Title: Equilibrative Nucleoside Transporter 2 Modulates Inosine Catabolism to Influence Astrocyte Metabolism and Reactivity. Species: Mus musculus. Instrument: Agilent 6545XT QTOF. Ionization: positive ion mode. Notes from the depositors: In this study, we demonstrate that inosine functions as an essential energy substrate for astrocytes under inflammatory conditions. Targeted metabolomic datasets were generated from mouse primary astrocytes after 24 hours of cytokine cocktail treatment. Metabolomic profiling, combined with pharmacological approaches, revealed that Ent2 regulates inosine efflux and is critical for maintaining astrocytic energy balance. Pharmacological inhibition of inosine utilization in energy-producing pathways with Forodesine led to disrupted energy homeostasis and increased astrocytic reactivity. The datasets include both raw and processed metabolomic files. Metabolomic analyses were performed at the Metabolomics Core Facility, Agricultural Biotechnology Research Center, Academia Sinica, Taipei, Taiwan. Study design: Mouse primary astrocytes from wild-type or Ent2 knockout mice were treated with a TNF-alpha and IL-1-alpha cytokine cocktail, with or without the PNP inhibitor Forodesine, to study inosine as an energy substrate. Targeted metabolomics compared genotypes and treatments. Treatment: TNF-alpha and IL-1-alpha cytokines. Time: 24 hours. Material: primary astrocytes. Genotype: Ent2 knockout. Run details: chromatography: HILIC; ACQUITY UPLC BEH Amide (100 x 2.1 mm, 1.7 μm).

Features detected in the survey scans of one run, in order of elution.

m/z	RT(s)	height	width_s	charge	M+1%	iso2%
356.075	328	6.0e2	2	-	-	-
302.923	328	3.1e2	4	-	-	-
80.974	328	2.5e2	2	-	-	-
144.996	328	2.9e2	2	-	-	-
438.847	328	2.6e2	3	-	-	-
252.053	329	6.8e2	3	-	-	-
131.034	329	5.3e2	2	-	-	-
465.991	329	1.5e3	3	-	-	-
450.018	329	1.4e3	3	-	-	-
348.070	329	9.8e2	5	-	-	-
512.039	329	4.7e2	4	-	-	-
590.240	329	3.3e2	2	-	-	-
250.986	330	3.0e2	5	-	-	-
506.013	330	3.5e2	5	-	-	-
121.102	331	4.0e2	14	-	-	-
324.059	332	8.6e2	4	-	-	-
299.941	332	3.0e2	6	-	-	-
124.076	332	2.9e2	4	-	-	-
247.094	332	3.5e2	3	-	-	-
137.097	332	3.3e2	6	-	-	-
752.129	333	7.6e2	2	-	-	-
86.060	333	4.9e2	12	-	-	-
276.155	333	4.2e2	5	-	-	-
321.001	333	9.4e2	4	-	-	-
424.064	333	5.9e2	3	-	-	-
446.045	333	4.0e2	3	-	-	-
115.076	333	3.8e2	3	-	-	-
127.075	333	3.4e2	12	-	-	-
107.086	333	3.2e2	3	-	-	-
179.982	334	1.6e3	5	-	-	-
305.027	334	1.4e3	4	-	-	-
399.347	334	6.5e2	14	-	-	-
532.186	334	6.4e2	3	-	-	-
462.019	334	4.7e2	2	-	-	-
342.982	334	4.2e2	4	-	-	-
102.056	334	3.4e2	6	-	-	-
120.966	334	6.7e2	7	-	-	-
515.110	334	5.0e2	2	-	-	-
78.985	334	4.8e2	13	-	-	-
55.054	334	3.2e2	4	-	-	-
